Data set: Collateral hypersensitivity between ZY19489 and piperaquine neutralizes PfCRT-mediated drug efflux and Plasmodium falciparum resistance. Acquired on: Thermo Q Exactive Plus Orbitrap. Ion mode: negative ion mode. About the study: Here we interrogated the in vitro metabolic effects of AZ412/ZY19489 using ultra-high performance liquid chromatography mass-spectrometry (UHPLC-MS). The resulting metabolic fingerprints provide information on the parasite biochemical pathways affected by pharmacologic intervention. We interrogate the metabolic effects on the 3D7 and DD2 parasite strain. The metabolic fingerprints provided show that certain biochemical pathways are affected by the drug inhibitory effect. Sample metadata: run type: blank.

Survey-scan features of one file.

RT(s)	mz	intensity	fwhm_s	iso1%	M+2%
842	189.041	1.9e5	7	-	-
842	174.925	1.8e5	7	-	-
842	209.013	1.7e5	5	-	-
842	174.986	1.3e5	8	-	-
842	174.923	9.5e4	2	-	-
842	350.833	5.9e4	6	-	-
842	209.059	5.7e4	8	-	-
842	801.823	1.3e5	10	-	-
842	272.974	8.1e4	5	-	-
842	282.098	7.6e4	5	-	-
843	210.041	2.0e5	5	-	-
843	713.840	1.9e5	10	-	-
843	213.972	1.7e5	7	-	-
843	174.989	1.3e5	6	-	-
843	174.927	9.6e4	8	-	-
843	174.970	9.3e4	4	-	-
843	545.858	8.2e4	5	-	-
843	201.952	7.9e4	7	-	-
843	286.990	7.5e4	5	-	-
843	879.316	7.4e4	4	-	-
843	706.843	6.5e4	7	-	-
843	182.082	6.4e4	11	-	-
843	156.941	5.7e4	7	-	-
843	915.859	5.6e4	7	-	-
843	618.860	5.5e4	10	-	-
844	614.867	4.9e5	6	-	-
844	127.575	4.6e5	8	-	-
844	254.103	3.7e5	6	11	-
844	202.949	3.1e5	6	-	-
844	174.951	3.1e5	6	16	-
844	274.882	3.0e5	8	-	-
844	533.874	2.0e5	8	-	-
844	174.964	1.9e5	6	-	-
844	168.981	1.0e5	7	-	-
844	740.796	8.3e4	10	-	-
844	791.834	8.2e4	6	-	-
844	110.976	6.7e4	25	-	-
844	360.911	5.9e4	6	-	-
844	174.939	5.3e5	2	-	-
844	827.376	4.4e5	6	11	-
844	174.974	4.3e5	2	-	-
844	739.394	2.5e5	6	17	-
844	174.980	1.5e5	5	-	-
844	174.988	1.3e5	6	-	-
844	564.832	1.2e5	10	-	-
844	258.959	8.7e4	7	-	-
844	855.407	7.4e4	4	-	-
844	978.774	6.8e4	4	-	-
844	827.878	6.6e4	5	70	-
844	739.896	6.3e4	5	68	-
844	222.955	6.1e4	6	-	-
845	714.828	2.2e5	5	-	-
845	450.882	2.0e5	5	-	-
845	802.810	1.4e5	5	-	-
845	174.944	1.2e5	5	-	-
845	174.935	9.6e4	4	-	-
845	174.939	4.8e5	3	-	-
845	174.973	4.7e5	4	-	-
845	626.846	3.6e5	6	10	-
845	350.932	3.1e5	8	-	-
845	526.905	1.8e5	7	-	-
845	174.933	1.7e5	5	-	-
845	966.795	1.6e5	6	-	-
845	174.923	1.6e5	4	-	-
845	526.864	1.5e5	6	-	-
845	526.901	1.4e5	7	-	-
845	174.965	1.4e5	4	-	-
845	174.627	1.4e5	6	-	-
845	951.903	1.3e5	7	-	-
845	542.856	1.3e5	5	-	-
845	378.913	1.3e5	7	-	-
845	703.351	1.2e5	6	-	-
845	791.333	1.2e5	6	-	-
845	384.903	1.0e5	6	-	-
845	174.999	9.5e4	3	-	-
845	152.986	9.3e4	7	-	-
845	174.946	9.0e4	12	-	-
845	794.825	7.2e4	7	-	-
845	890.792	6.5e4	6	-	-
845	943.388	6.0e4	3	-	-
845	721.823	5.8e4	6	-	-
845	175.286	5.8e4	7	-	-
845	186.041	5.7e4	6	-	-
845	817.287	5.5e4	5	-	-
846	538.864	4.0e5	5	-	-
846	915.358	3.1e5	6	16	-
846	710.835	2.9e5	12	-	-
846	145.087	2.6e5	5	-	-
846	174.981	2.6e5	5	-	-
846	724.831	2.3e5	15	-	-
846	902.771	1.9e5	6	-	-
846	755.761	1.6e5	9	-	-
846	388.868	1.4e5	17	-	-
846	625.858	1.3e5	12	-	-
846	553.340	1.1e5	8	-	-
846	144.075	1.1e5	27	-	-
846	641.323	1.0e5	6	-	-
846	889.805	9.3e4	7	-	-
846	350.989	8.6e4	6	-	-
846	462.861	8.2e4	5	-	-
846	709.839	8.1e4	8	-	-
846	350.938	7.9e4	5	-	-
846	362.900	7.6e4	6	-	-
846	651.412	7.4e4	7	-	-
846	186.936	6.9e4	7	-	-
846	174.961	5.0e5	10	-	-
846	579.796	3.1e5	13	-	-
846	264.952	2.8e5	7	-	-
846	174.932	2.2e5	5	-	-
846	174.947	1.5e5	5	-	-
846	350.906	1.3e5	7	-	-
846	477.338	1.0e5	6	-	-
846	729.305	8.4e4	5	-	-
846	465.359	8.3e4	7	-	-
846	174.998	7.7e4	8	-	-
846	244.010	7.0e4	5	-	-
846	743.387	6.4e4	5	-	-
847	189.077	4.9e5	4	10	-
847	174.976	9.1e4	7	-	-
847	900.795	7.8e4	8	-	-
847	565.319	5.9e4	9	-	-
848	166.015	1.3e5	6	-	-
848	389.356	5.6e4	8	-	-
848	174.974	1.7e5	3	-	-
848	174.943	7.5e4	4	-	-
849	132.995	1.2e5	9	-	-
849	272.938	8.8e4	6	-	-
849	290.949	7.2e4	5	-	-
849	174.941	2.4e5	2	-	-
849	350.911	1.5e5	5	-	-
849	198.077	1.4e5	8	-	-
849	161.009	8.2e4	6	-	-
849	288.910	7.5e4	7	-	-
850	187.061	1.5e5	13	-	-
851	174.981	1.6e5	15	-	-
851	174.962	2.8e5	12	-	-
851	270.135	9.3e4	7	-	-
852	159.066	3.6e5	19	9	-
852	136.077	2.5e5	15	10	-
852	284.223	1.1e5	13	-	-
852	202.998	9.1e4	28	-	-
852	204.994	7.1e4	30	-	-
852	202.002	6.5e4	28	-	-
852	177.002	5.9e4	19	-	-
852	203.998	5.7e4	24	-	-
852	182.997	5.5e4	7	-	-
852	215.185	1.9e5	19	-	-
852	180.067	5.9e4	8	-	-
853	174.973	2.4e5	4	-	-
853	174.940	2.1e5	4	-	-
854	256.960	1.5e5	50	-	-
855	202.080	1.7e5	6	11	-
855	188.093	1.2e5	8	-	-
855	381.072	1.1e5	5	-	-
855	172.062	9.4e4	8	-	-
857	219.087	1.5e5	5	-	-
857	191.020	1.4e5	11	-	-
857	145.014	6.5e4	7	-	-
858	174.940	2.3e5	2	-	-
858	177.040	2.2e5	7	-	-
858	174.974	1.6e5	5	-	-
859	196.923	3.1e5	6	-	-
859	131.994	1.6e5	6	-	-
859	174.933	8.8e4	5	-	-
859	174.981	7.8e4	11	-	-
859	195.927	5.7e4	7	-	-
859	284.114	1.0e5	7	-	-
859	624.853	9.8e4	7	-	-
859	196.932	6.2e4	6	-	-
860	294.906	1.2e5	8	-	-
860	140.967	9.1e4	7	-	-
860	470.870	8.3e4	7	-	-
860	184.974	6.3e4	8	-	-
860	302.234	6.1e4	12	-	-
860	142.963	5.6e4	9	-	-
861	174.940	1.5e5	7	-	-
862	199.061	2.2e5	7	-	-
862	194.997	1.1e5	5	-	-
863	176.936	8.9e4	7	-	-
863	166.966	6.2e4	7	-	-
864	173.046	1.3e5	7	-	-
864	137.061	8.2e4	12	-	-
864	187.025	6.6e4	7	-	-
865	205.072	1.7e5	7	-	-
865	112.040	1.5e5	8	-	-
865	213.113	7.8e4	20	-	-
867	153.016	4.3e5	25	-	-
867	203.056	2.9e5	10	8	-
867	260.150	1.8e5	26	-	-
867	191.056	6.1e4	8	-	-
868	152.019	3.2e5	25	-	-
868	200.129	2.6e5	16	11	-
868	153.056	1.8e5	8	-	-
868	268.192	1.4e5	13	-	-
868	156.067	1.2e5	8	-	-
868	133.009	8.5e4	24	-	-
868	261.096	8.0e4	15	-	-
868	170.943	5.7e4	6	-	-
870	185.082	2.4e5	16	9	-
870	127.077	1.0e5	20	-	-
871	217.089	7.6e4	8	-	-
871	211.098	3.6e5	7	11	-
871	199.098	1.0e5	23	-	-
871	168.981	8.4e4	6	-	-
871	224.057	8.1e4	5	-	-
871	287.234	7.6e4	18	-	-
871	203.093	5.6e4	13	-	-
873	161.082	5.0e5	8	7	-
873	245.101	5.9e4	6	-	-
874	176.101	4.6e5	7	8	-
874	281.122	8.4e4	7	-	-
874	213.077	5.8e4	11	-	-
874	289.108	6.9e4	7	-	-
874	203.090	6.1e4	7	-	-
875	201.094	8.9e4	7	-	-
875	179.015	7.8e4	17	-	-
875	219.028	1.5e5	16	-	-
875	220.027	1.3e5	13	-	-
875	195.027	1.3e5	20	-	-
875	196.026	1.2e5	17	-	-
875	221.023	9.9e4	13	-	-
875	185.046	7.4e4	13	-	-
875	219.030	6.3e4	13	-	-
876	218.031	2.1e5	13	-	-
876	194.030	1.4e5	18	-	-
876	262.038	1.2e5	13	-	-
876	217.035	9.7e4	17	-	-
876	261.042	7.8e4	9	-	-
876	263.035	7.3e4	10	-	-
876	183.066	6.7e4	7	-	-
876	239.034	6.3e4	12	-	-
876	178.018	6.3e4	10	-	-
876	132.013	6.0e4	22	-	-
877	189.094	2.5e5	7	9	38
877	115.076	2.1e5	6	-	-
877	251.112	1.1e5	7	-	-
877	259.097	9.6e4	5	-	-
877	287.242	9.3e4	10	-	-
877	238.038	7.7e4	16	-	-
877	258.101	6.6e4	5	-	-
877	244.119	8.3e4	6	-	-
878	188.098	6.1e4	7	-	-
878	174.973	5.8e4	5	-	-
878	175.061	1.4e5	7	-	-
879	261.096	8.3e4	19	-	-
880	415.355	3.5e5	11	24	-
881	199.061	2.3e5	8	10	-
881	287.077	1.4e5	5	-	-
881	145.039	1.6e5	7	-	-
881	143.038	1.3e5	5	15	22
884	196.976	2.2e5	5	-	-
884	174.954	1.1e5	17	-	-
886	259.166	7.9e4	10	-	-
886	272.114	3.7e5	7	13	-
886	228.124	3.1e5	8	12	-
886	158.082	1.9e5	16	-	-
886	182.989	1.3e5	29	-	-
886	113.061	6.3e4	13	-	-
886	217.018	5.9e4	5	-	-
887	157.051	2.7e5	8	8	-
888	167.108	7.0e4	8	-	-
889	196.062	7.5e4	8	-	-
890	233.159	9.1e4	17	-	-
890	200.093	6.9e4	14	-	-
890	174.961	6.1e4	17	-	-
890	174.973	5.5e4	8	-	-
890	217.003	3.1e5	80	8	-
890	219.087	1.7e5	40	-	-
890	278.942	6.0e4	44	-	-
892	300.182	8.8e4	20	-	-
892	284.114	6.4e4	8	-	-
892	292.177	6.6e4	20	-	-
892	356.264	6.2e4	9	-	-
892	174.077	6.0e4	13	-	-
893	313.130	1.4e5	6	-	-
893	199.081	1.2e5	7	-	-
893	226.109	7.2e4	10	-	-
894	355.261	2.8e5	9	-	-
894	205.072	2.0e5	7	-	-
895	218.103	6.3e4	91	-	-
895	385.187	6.2e4	7	-	-
895	333.111	1.5e5	6	-	-
895	495.081	7.5e4	7	-	-
896	323.131	6.5e4	7	-	-
896	481.084	8.5e4	6	-	-
897	208.134	5.3e5	10	13	-
897	243.171	8.9e4	36	-	-
898	197.023	1.8e5	32	-	-
898	244.155	1.7e5	19	-	-
898	179.015	1.1e5	15	-	-
898	130.017	6.6e4	35	-	-
899	270.135	2.1e5	15	16	-
899	150.023	1.5e5	37	-	-
899	302.161	1.3e5	14	-	-
899	131.014	9.5e4	35	-	-
900	220.027	2.1e5	30	-	-
900	219.087	1.7e5	3	-	-
900	221.023	1.7e5	32	14	-
900	304.177	1.3e5	22	14	-
900	219.030	1.1e5	30	-	-
900	196.098	9.1e4	40	-	-
900	169.048	7.6e4	71	-	-
901	263.035	1.3e5	29	-	-
901	210.077	9.3e4	7	-	-
901	256.156	6.9e4	8	-	-
902	219.028	2.1e5	31	-	-
902	151.020	2.1e5	35	-	-
902	196.026	1.7e5	32	-	-
902	217.035	1.5e5	28	-	-
902	261.042	1.2e5	23	-	-
902	184.098	1.2e5	64	-	-
902	114.092	6.0e4	19	-	-
902	262.038	1.9e5	29	-	-
902	219.087	1.6e5	3	-	-
902	176.020	6.7e4	30	-	-
904	289.166	3.4e5	24	-	-
904	171.066	3.0e5	8	8	-
904	218.031	2.5e5	32	-	-
904	239.034	1.0e5	32	-	-
904	169.087	4.8e5	9	9	-
904	195.027	2.0e5	30	-	-
904	194.030	2.0e5	30	-	-
904	238.038	1.3e5	30	-	-
904	179.015	1.1e5	9	-	-
904	275.150	9.0e4	33	-	-
904	178.018	8.1e4	45	-	-
904	193.034	7.3e4	30	-	-
904	177.016	6.8e4	29	-	-
904	237.041	6.7e4	29	-	-
904	214.072	6.6e4	9	-	-
904	194.119	6.3e4	11	-	-
904	203.035	5.5e4	32	-	-
905	495.081	8.2e4	7	-	-
905	219.087	1.7e5	8	-	-
905	151.023	1.0e5	37	-	-
905	213.077	9.7e4	7	-	-
905	323.131	8.4e4	7	-	-
905	290.169	5.9e4	20	-	-
906	333.111	2.3e5	5	20	32
906	481.085	9.5e4	7	-	-
906	133.009	9.4e4	35	-	-
906	385.187	9.3e4	5	-	-
906	138.020	9.0e4	8	-	-
906	123.623	7.1e4	6	-	-
906	132.013	6.9e4	33	-	-
907	284.114	2.1e5	6	-	-
907	287.242	9.7e4	8	-	-
907	293.140	7.1e4	6	-	-
908	187.061	1.6e5	13	-	-
908	457.245	3.3e5	6	24	-
908	183.103	7.2e4	38	-	-
909	129.056	3.1e5	11	9	-
910	202.113	3.9e5	8	8	43
910	358.224	2.0e5	8	15	-
910	392.266	1.0e5	7	-	-
910	185.099	9.7e4	9	-	-
910	293.119	9.6e4	7	-	-
910	175.061	9.4e4	7	-	-
910	286.133	8.1e4	5	-	-
910	277.130	6.4e4	7	-	-
910	229.106	5.6e4	7	-	-
910	272.117	5.3e5	7	7	23
910	247.117	5.0e5	8	10	59
910	241.106	3.5e5	7	12	14
910	264.131	3.1e5	8	9	-
910	246.120	2.6e5	9	9	55
910	326.202	2.2e5	5	18	74
910	317.120	1.4e5	6	-	-
910	333.192	1.4e5	8	-	-
910	271.120	1.4e5	7	-	-
910	357.049	1.4e5	6	-	-
910	316.124	1.3e5	6	-	-
910	287.129	1.1e5	6	-	-
910	217.125	1.0e5	8	-	-
910	292.123	8.4e4	6	-	-
910	195.030	6.8e4	33	-	-
910	339.179	6.3e4	6	-	-
911	341.195	8.1e4	5	-	-
911	317.197	7.7e4	6	-	-
911	332.208	7.4e4	8	-	-
911	315.182	1.3e5	6	-	-
912	139.077	1.8e5	11	-	-
912	113.097	1.1e5	9	-	-
912	266.131	5.8e4	8	-	-
913	167.071	2.2e5	8	-	-
913	239.090	1.8e5	10	-	-
913	262.115	1.4e5	10	-	-
913	402.250	6.0e4	8	-	-
913	263.112	2.7e5	10	-	-
913	386.255	2.4e5	8	19	-
913	384.240	2.4e5	6	22	-
913	260.100	1.6e5	7	-	-
913	245.120	9.9e4	12	-	-
913	242.213	9.7e4	12	-	-
913	237.075	6.7e4	7	-	-
913	286.133	5.9e4	2	-	-
914	261.096	3.2e5	6	11	-
914	131.071	2.9e5	7	-	-
914	242.140	2.8e5	25	14	-
914	224.129	2.8e5	9	14	-
